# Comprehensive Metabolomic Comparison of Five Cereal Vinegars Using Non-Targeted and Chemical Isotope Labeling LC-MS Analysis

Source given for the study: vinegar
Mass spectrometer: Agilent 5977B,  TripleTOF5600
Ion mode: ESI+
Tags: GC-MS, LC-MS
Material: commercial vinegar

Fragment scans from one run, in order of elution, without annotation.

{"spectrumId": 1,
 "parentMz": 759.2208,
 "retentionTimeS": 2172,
 "productMz": [759.2316, 504.1187, 504.0940, 430.0866, 416.0537, 416.0363, 355.0707, 282.0526, 281.0562, 265.0199, 147.0614],
 "int": [999, 151, 30, 56, 27, 82, 76, 314, 395, 22, 49]}

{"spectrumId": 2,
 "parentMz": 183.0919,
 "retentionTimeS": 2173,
 "productMz": [183.0939, 168.0723, 154.0656, 142.0620, 140.0522, 116.0470, 115.0532, 105.0371, 98.9849, 97.9687, 89.0385, 80.9749, 77.0432, 63.0204, 62.9695, 56.9453],
 "int": [999, 220, 66, 43, 116, 58, 430, 37, 213, 133, 84, 161, 16, 28, 42, 54]}

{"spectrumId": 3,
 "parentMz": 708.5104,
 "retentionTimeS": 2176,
 "productMz": [708.5008, 663.4441, 607.4102, 607.3836, 551.3375, 551.3046, 495.2664, 495.2507, 439.2013, 383.1535, 383.1259, 327.0869, 314.7814, 256.8258],
 "int": [406, 999, 87, 781, 221, 55, 392, 274, 617, 92, 46, 21, 42, 75]}

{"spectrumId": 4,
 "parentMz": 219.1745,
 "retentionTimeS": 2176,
 "productMz": [201.1375, 161.0964, 135.0851, 91.0569, 82.9487, 79.0554, 77.0413],
 "int": [999, 138, 84, 103, 66, 32, 127]}

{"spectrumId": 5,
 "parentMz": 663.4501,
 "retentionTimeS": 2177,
 "productMz": [663.4477, 607.4028, 607.3574, 551.3278, 495.2792, 495.2595, 439.2156, 383.1202],
 "int": [999, 458, 219, 341, 108, 252, 68, 63]}

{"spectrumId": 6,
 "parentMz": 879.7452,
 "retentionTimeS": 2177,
 "productMz": [879.7482, 599.4894],
 "int": [999, 110]}

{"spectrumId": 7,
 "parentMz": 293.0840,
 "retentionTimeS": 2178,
 "productMz": [237.1158, 201.0480, 194.0846, 149.0276, 149.0186, 125.0148, 91.0541],
 "int": [171, 491, 193, 305, 68, 186, 999]}

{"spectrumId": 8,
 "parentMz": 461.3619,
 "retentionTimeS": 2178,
 "productMz": [416.2308, 416.2078, 416.1833, 149.0242, 135.0825, 129.0508, 121.0289, 120.0874, 119.0842],
 "int": [79, 119, 119, 999, 259, 110, 43, 233, 180]}

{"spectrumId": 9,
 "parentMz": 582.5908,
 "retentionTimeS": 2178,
 "productMz": [537.5320, 537.5020, 299.2947, 282.2917, 282.2766, 281.3081, 281.2918, 254.2509],
 "int": [833, 470, 429, 378, 999, 38, 245, 108]}

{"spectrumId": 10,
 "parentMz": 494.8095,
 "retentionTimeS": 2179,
 "productMz": [453.7961, 453.7651, 408.7885, 318.7880, 258.8145, 215.7818],
 "int": [447, 702, 999, 735, 133, 121]}

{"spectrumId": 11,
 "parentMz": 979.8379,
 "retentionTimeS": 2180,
 "productMz": [979.8455, 934.8054, 934.7558, 880.7406, 880.6948, 618.5270, 600.4763, 599.5119],
 "int": [466, 105, 53, 999, 51, 43, 42, 42]}

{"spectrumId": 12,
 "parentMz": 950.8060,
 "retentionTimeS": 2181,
 "productMz": [933.7986, 933.7549, 915.7591, 879.7458, 879.7037, 781.6180, 753.6060, 617.4919, 599.5296, 599.4996, 599.4806, 597.4908, 581.4813, 337.2716],
 "int": [77, 244, 51, 999, 287, 47, 69, 209, 21, 134, 82, 82, 20, 62]}

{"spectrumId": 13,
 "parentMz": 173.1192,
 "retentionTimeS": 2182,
 "productMz": [158.0582, 103.0319, 90.9045, 76.0201, 71.0655, 70.0528, 69.0470],
 "int": [576, 233, 983, 999, 966, 288, 286]}

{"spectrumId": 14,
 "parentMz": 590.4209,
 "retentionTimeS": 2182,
 "productMz": [590.4174, 573.4171, 209.0132],
 "int": [999, 739, 149]}

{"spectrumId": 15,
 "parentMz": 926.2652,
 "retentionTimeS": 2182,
 "productMz": [926.2578, 430.0845, 373.0896, 357.0667, 357.0347, 356.0793, 355.0667, 343.0376, 341.0070, 281.0495, 267.0038, 199.2200, 199.2110, 198.2282, 198.2138],
 "int": [999, 293, 68, 334, 267, 413, 406, 523, 65, 237, 358, 100, 149, 313, 149]}

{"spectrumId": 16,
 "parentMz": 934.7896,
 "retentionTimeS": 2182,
 "productMz": [916.7230, 898.8054, 898.7483, 898.7208, 880.8104, 880.7638, 880.7234, 880.6873, 617.4823, 600.5093, 600.4761, 599.5109, 147.1204],
 "int": [110, 36, 72, 109, 111, 999, 516, 111, 30, 404, 118, 59, 59]}

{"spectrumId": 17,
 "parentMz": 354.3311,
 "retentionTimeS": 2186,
 "productMz": [117.0959, 95.0879, 90.9760, 87.0431, 83.0842, 82.9483, 72.0866],
 "int": [618, 557, 545, 999, 390, 130, 364]}

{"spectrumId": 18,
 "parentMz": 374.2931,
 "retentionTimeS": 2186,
 "productMz": [374.2940, 358.0878, 356.0651, 282.2594, 274.1364, 268.9853, 201.0550, 135.1140, 80.9490, 73.0469],
 "int": [999, 72, 286, 255, 314, 124, 269, 44, 239, 275]}

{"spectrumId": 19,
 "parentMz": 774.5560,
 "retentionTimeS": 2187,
 "productMz": [728.6030, 668.5157, 445.1175, 432.6781, 429.0939, 371.1122, 355.0592, 297.0828, 296.0924, 281.0645, 256.8127, 221.0813, 207.0330, 198.8589, 149.0872, 133.0835],
 "int": [954, 457, 559, 368, 183, 340, 999, 609, 456, 444, 566, 690, 636, 374, 216, 204]}

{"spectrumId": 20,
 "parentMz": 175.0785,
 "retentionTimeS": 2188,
 "productMz": [175.0770, 160.1005, 157.0428, 145.0758, 139.0324, 133.9284, 133.0741, 118.0648, 115.0572, 105.0297, 103.0607, 98.9622, 92.9039, 91.0567, 85.9484, 79.0517, 77.0429, 72.0446, 71.0604, 59.0557, 57.9380, 57.0515],
 "int": [117, 56, 199, 57, 37, 327, 29, 28, 34, 32, 26, 136, 999, 42, 71, 34, 36, 22, 21, 27, 285, 24]}

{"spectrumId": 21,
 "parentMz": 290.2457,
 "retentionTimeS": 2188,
 "productMz": [242.2552, 242.2413, 174.0112, 152.0585, 74.0582, 57.0369],
 "int": [448, 999, 263, 109, 190, 251]}

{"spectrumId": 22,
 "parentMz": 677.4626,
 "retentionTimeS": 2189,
 "productMz": [659.5800, 561.8221, 505.3523, 395.3135, 198.8546, 82.9474],
 "int": [999, 369, 525, 464, 110, 142]}

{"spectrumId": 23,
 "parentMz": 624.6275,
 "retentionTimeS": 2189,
 "productMz": [624.6197, 606.5527, 340.3458, 311.2875, 310.3120, 255.2318],
 "int": [999, 133, 227, 143, 71, 43]}

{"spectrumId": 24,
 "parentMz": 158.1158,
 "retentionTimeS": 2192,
 "productMz": [156.0814, 143.0699, 142.0706, 141.0620, 140.0425, 116.0479, 115.0562, 91.0583, 90.0461, 70.0711, 65.0401],
 "int": [437, 999, 208, 187, 165, 151, 450, 217, 100, 88, 85]}

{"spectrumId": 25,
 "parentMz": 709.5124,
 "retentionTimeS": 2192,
 "productMz": [709.5068, 664.4587, 664.4269, 608.3904, 552.3516, 552.3102, 496.2718, 495.2807, 495.2396, 439.2173, 439.2004],
 "int": [599, 783, 58, 999, 159, 106, 200, 300, 50, 189, 141]}

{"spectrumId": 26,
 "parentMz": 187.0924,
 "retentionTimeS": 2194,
 "productMz": [168.0810, 158.1039, 158.0936, 145.9550, 143.0775, 143.0730, 128.9606, 128.0571, 127.0561, 117.9650, 116.9531, 115.0568, 101.9671, 100.9557, 86.9434, 84.0462, 76.0191, 60.9396, 59.9321],
 "int": [32, 31, 189, 91, 120, 60, 242, 255, 56, 109, 298, 81, 177, 999, 152, 92, 87, 457, 664]}

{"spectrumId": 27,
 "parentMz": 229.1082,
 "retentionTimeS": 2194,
 "productMz": [143.0688, 82.0713, 68.0608, 67.0551],
 "int": [999, 757, 689, 228]}

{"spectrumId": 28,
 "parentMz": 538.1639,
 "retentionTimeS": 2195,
 "productMz": [538.1671, 521.1288, 505.1110, 505.0821, 417.0409, 343.0292, 342.0111, 341.0188, 328.9629, 327.9714, 326.9753, 283.0575, 283.0455, 282.2796, 282.0517, 281.0553, 267.0085, 265.0265, 223.0764, 221.0784, 149.0685, 147.0668],
 "int": [139, 524, 359, 359, 326, 148, 74, 147, 850, 145, 325, 451, 999, 151, 603, 516, 326, 130, 209, 237, 97, 315]}

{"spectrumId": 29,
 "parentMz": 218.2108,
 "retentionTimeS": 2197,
 "productMz": [200.1291, 182.1149, 156.1014, 146.0885, 128.1041, 85.0332, 84.0823, 77.0414, 69.0350, 57.0359],
 "int": [999, 135, 271, 29, 120, 49, 383, 41, 29, 45]}

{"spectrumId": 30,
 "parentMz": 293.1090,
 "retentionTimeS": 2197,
 "productMz": [293.1066, 201.0433, 173.0565, 149.0207, 91.0549],
 "int": [999, 125, 51, 262, 564]}

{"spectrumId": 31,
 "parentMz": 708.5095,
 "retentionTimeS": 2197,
 "productMz": [708.5174, 706.2070, 663.4844, 663.4572, 663.4349, 663.3948, 607.3970, 607.3690, 551.3268, 495.2973, 495.2625, 439.1983, 383.1719, 383.1375, 327.0898],
 "int": [293, 98, 189, 659, 613, 47, 611, 385, 992, 123, 999, 402, 108, 521, 266]}

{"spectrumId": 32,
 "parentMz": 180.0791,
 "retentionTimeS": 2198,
 "productMz": [180.0817, 152.0612, 151.0546, 127.0588, 77.0369, 55.0544],
 "int": [999, 574, 590, 254, 25, 63]}

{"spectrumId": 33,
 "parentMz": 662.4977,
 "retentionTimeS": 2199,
 "productMz": [662.5015, 136.0612],
 "int": [999, 514]}

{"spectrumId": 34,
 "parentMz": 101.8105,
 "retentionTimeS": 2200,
 "productMz": [74.0962, 72.0814, 58.0670],
 "int": [180, 171, 999]}

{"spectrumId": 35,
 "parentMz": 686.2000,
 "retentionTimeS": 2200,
 "productMz": [686.2072, 431.0919, 431.0723, 430.0941, 430.0712, 429.0673, 357.0652, 355.0869, 343.0190, 342.9986, 342.0374, 341.9930, 341.0204, 283.0446, 282.0530, 266.9914, 223.0764, 222.0879, 221.0873, 209.0388, 207.0253, 73.0526],
 "int": [999, 154, 294, 77, 115, 77, 221, 70, 114, 103, 182, 68, 262, 104, 83, 101, 92, 110, 92, 160, 71, 111]}

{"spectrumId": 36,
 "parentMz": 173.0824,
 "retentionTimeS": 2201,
 "productMz": [173.0821, 158.0833, 158.0642, 157.0766, 103.0331, 90.9019, 88.0069, 76.0233, 72.9898, 71.0625, 70.0567, 69.0485, 61.0002, 56.0393],
 "int": [999, 130, 179, 130, 288, 148, 48, 393, 165, 457, 86, 32, 81, 58]}

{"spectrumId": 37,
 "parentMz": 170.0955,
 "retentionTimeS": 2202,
 "productMz": [170.0956, 154.0666, 152.0726, 152.0580, 93.0587, 92.0491, 77.0376, 70.0663, 66.0478, 65.0431, 51.0297],
 "int": [431, 293, 233, 233, 999, 91, 207, 39, 230, 228, 67]}

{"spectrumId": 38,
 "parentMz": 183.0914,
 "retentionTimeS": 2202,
 "productMz": [183.0894, 168.0678, 141.0547, 140.0441, 129.0629, 128.0620, 115.0535, 98.9849, 97.9738, 89.0418, 85.9490, 80.9717, 77.0425, 67.9369, 62.9638, 56.9466, 51.0292],
 "int": [999, 177, 108, 189, 78, 103, 245, 440, 23, 65, 21, 246, 40, 113, 18, 69, 49]}

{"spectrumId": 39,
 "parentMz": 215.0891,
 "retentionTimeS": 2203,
 "productMz": [200.1006, 198.0854, 187.1307, 187.1196],
 "int": [335, 999, 971, 324]}

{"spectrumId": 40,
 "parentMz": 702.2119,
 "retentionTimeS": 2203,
 "productMz": [445.1216, 429.0919, 371.0989, 355.0714, 341.0226, 324.9788, 297.0852, 281.0506, 266.9969, 225.0411, 223.0589, 207.0316, 147.0622, 73.0504],
 "int": [392, 516, 535, 999, 667, 105, 172, 528, 515, 50, 161, 381, 71, 57]}

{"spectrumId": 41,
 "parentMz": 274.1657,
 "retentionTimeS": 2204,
 "productMz": [256.2654, 230.2473, 212.2419, 201.0464, 183.0420, 173.0504, 171.0322, 154.0788, 129.0706, 128.0629, 106.0884, 95.0047, 88.0772, 77.0411, 71.0866, 70.0673, 51.0297],
 "int": [388, 84, 26, 999, 28, 66, 42, 36, 30, 27, 60, 26, 175, 51, 37, 66, 21]}

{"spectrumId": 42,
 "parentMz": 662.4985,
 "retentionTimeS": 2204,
 "productMz": [662.5042, 136.0619],
 "int": [999, 369]}

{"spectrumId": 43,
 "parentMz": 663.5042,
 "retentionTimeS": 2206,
 "productMz": [663.5053, 607.4173, 607.3894, 551.3430, 551.3199, 495.2902, 495.2749, 495.2492, 439.2021, 383.1270, 327.0872, 137.0663, 136.0625],
 "int": [999, 64, 410, 96, 43, 99, 49, 239, 363, 43, 74, 43, 172]}

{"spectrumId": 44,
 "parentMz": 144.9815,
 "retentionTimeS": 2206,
 "productMz": [143.0646, 142.0671, 128.0459, 118.0701, 103.9546, 102.0381, 92.0566, 77.0428, 77.0358, 62.9333, 59.9395, 58.9462, 57.9358, 51.0268],
 "int": [251, 750, 237, 342, 428, 106, 302, 276, 276, 999, 81, 483, 240, 150]}

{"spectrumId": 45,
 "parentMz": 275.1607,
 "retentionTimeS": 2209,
 "productMz": [257.2690, 202.0542, 202.0453, 201.0475, 155.0822, 89.0764, 88.0796, 77.0419, 70.0668, 57.0716],
 "int": [805, 999, 928, 427, 250, 95, 471, 88, 756, 228]}

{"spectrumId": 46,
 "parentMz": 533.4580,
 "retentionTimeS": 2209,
 "productMz": [533.4546, 80.9500],
 "int": [999, 40]}

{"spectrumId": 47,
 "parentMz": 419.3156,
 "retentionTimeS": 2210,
 "productMz": [149.0235, 85.1013, 71.0884, 57.0712],
 "int": [999, 231, 365, 78]}

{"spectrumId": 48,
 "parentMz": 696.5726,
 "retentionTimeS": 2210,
 "productMz": [696.5729, 549.4900, 311.2894, 283.2710, 283.2598],
 "int": [999, 429, 43, 123, 62]}

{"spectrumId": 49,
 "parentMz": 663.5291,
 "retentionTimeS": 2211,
 "productMz": [663.5375, 607.3967, 607.3668, 551.3548, 551.3298, 551.3090, 495.2801, 495.2566, 439.2079, 439.1913, 383.1519, 383.1314, 327.0815, 327.0705, 137.0651, 136.0623],
 "int": [365, 999, 349, 272, 377, 513, 455, 729, 526, 458, 76, 489, 93, 175, 121, 447]}

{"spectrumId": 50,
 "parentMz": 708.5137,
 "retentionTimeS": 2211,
 "productMz": [708.5207, 663.5010, 663.4657, 663.4380, 607.3854, 551.3201, 495.2661, 495.2470, 439.2209, 439.1997, 383.1526, 383.1335, 327.0995, 327.0674],
 "int": [480, 85, 399, 999, 672, 724, 503, 328, 69, 269, 116, 123, 36, 77]}

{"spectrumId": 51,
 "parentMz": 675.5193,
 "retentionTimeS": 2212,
 "productMz": [675.5274, 630.5893],
 "int": [999, 46]}

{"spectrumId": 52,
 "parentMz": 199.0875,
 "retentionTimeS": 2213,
 "productMz": [199.0866, 181.1139, 169.0711, 153.0801, 127.0542, 124.0383, 80.9458, 69.0757],
 "int": [116, 999, 107, 204, 140, 46, 167, 240]}

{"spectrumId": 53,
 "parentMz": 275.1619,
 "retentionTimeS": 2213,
 "productMz": [257.2697, 239.1006, 231.2491, 202.0506, 202.0392, 201.0529, 106.0927, 106.0851, 105.0711, 88.0745, 85.0994, 78.0404],
 "int": [693, 251, 247, 999, 500, 767, 111, 111, 55, 228, 50, 96]}

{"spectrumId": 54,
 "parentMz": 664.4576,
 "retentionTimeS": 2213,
 "productMz": [664.4583, 608.3952, 608.3604, 607.3767, 552.3265, 496.3042, 496.2700, 495.2728, 495.2575, 440.2167, 440.1988, 439.2134, 439.1978, 384.1527, 383.1331, 328.0794, 327.0909, 327.0680, 174.0120, 136.0655],
 "int": [999, 529, 135, 49, 502, 67, 852, 89, 44, 105, 207, 178, 63, 254, 20, 36, 36, 72, 53, 76]}

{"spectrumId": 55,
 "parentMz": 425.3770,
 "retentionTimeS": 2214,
 "productMz": [365.1852, 231.2043, 215.1791, 203.1807, 121.0988, 107.0916, 81.0721, 69.0682],
 "int": [999, 165, 159, 51, 159, 112, 32, 30]}

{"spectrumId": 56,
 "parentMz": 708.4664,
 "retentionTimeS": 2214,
 "productMz": [708.4653, 663.4510, 607.4349, 607.3882, 551.3270, 551.2898, 495.2641, 439.2020, 383.1454, 327.0897, 327.0714],
 "int": [30, 999, 43, 577, 383, 49, 642, 357, 137, 29, 21]}

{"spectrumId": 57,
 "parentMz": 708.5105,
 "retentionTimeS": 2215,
 "productMz": [708.5051, 663.4492, 607.3928, 551.3278, 495.2660, 495.2300, 439.2279, 439.2056, 383.1381, 327.0853],
 "int": [575, 999, 587, 417, 635, 33, 27, 227, 92, 43]}

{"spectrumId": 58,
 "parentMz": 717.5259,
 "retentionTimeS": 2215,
 "productMz": [715.2452, 700.4221, 682.5353, 682.4893, 512.3943, 416.2608, 398.2269, 97.0985, 95.0871],
 "int": [438, 145, 143, 999, 383, 334, 883, 54, 160]}

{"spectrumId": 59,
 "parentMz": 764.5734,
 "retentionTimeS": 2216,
 "productMz": [663.4435, 607.4081, 432.6924, 102.1291, 101.0724],
 "int": [508, 314, 132, 999, 32]}

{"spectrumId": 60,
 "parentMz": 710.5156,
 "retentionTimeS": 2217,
 "productMz": [710.5132, 665.4663, 665.4266, 664.4453, 609.4091, 609.3650, 608.4043, 553.3539, 553.3234, 552.3601, 552.3218, 497.2682, 496.2789, 496.2638, 496.2444, 441.2192, 440.1897, 439.1983, 80.9514],
 "int": [431, 999, 209, 298, 328, 86, 271, 109, 258, 109, 217, 644, 167, 51, 39, 73, 243, 48, 31]}
